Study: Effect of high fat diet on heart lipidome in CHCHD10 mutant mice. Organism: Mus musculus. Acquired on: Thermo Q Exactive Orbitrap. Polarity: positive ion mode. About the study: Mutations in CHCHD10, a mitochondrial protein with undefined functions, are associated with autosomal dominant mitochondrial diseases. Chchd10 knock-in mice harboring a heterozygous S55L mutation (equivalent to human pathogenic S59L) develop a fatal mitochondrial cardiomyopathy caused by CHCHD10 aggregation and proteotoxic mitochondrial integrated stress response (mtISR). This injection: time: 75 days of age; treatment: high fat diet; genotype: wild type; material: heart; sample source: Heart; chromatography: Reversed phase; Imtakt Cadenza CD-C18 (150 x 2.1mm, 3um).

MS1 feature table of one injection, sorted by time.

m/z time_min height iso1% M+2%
865.7631 25.06 6.0e5 54 -
1013.8501 25.06 5.7e5 63 -
855.7398 25.06 5.0e5 - -
810.7523 25.06 4.3e5 69 -
839.7472 25.06 4.0e5 - -
974.8195 25.06 3.9e5 - -
923.7439 25.06 3.4e5 - -
987.8329 25.08 1.5e6 51 -
882.7593 25.08 9.1e5 - -
693.6369 25.08 7.2e5 - -
1060.9252 25.08 5.1e5 - -
634.5398 25.08 4.3e5 - -
1021.8963 25.08 4.1e5 - -
924.8399 25.08 4.0e5 54 -
826.7752 25.08 3.9e5 - -
1181.0418 25.08 3.7e5 78 -
662.7168 25.08 3.4e5 - -
649.5917 25.08 3.4e5 - -
866.8159 25.10 2.8e6 61 35
1090.9141 25.10 5.7e5 67 -
808.7747 25.10 5.6e5 62 -
880.7147 25.10 4.1e5 - -
661.9522 25.10 3.9e5 - -
1155.0245 25.10 3.4e5 - -
804.7799 25.12 1.1e6 56 29
778.7636 25.12 5.7e5 45 -
718.6486 25.12 4.6e5 73 -
589.5551 25.14 3.9e6 46 -
845.7941 25.14 1.3e6 67 -
856.8106 25.14 1.1e6 62 -
764.5740 25.14 1.1e6 - -
946.9162 25.14 8.9e5 64 -
846.7536 25.14 8.3e5 - -
831.8002 25.14 8.1e5 - -
632.5285 25.14 5.8e5 - -
946.7852 25.14 5.6e5 69 -
1020.8936 25.14 5.0e5 - -
1068.9857 25.14 4.7e5 - -
920.7702 25.14 4.6e5 - -
921.7728 25.14 4.4e5 - -
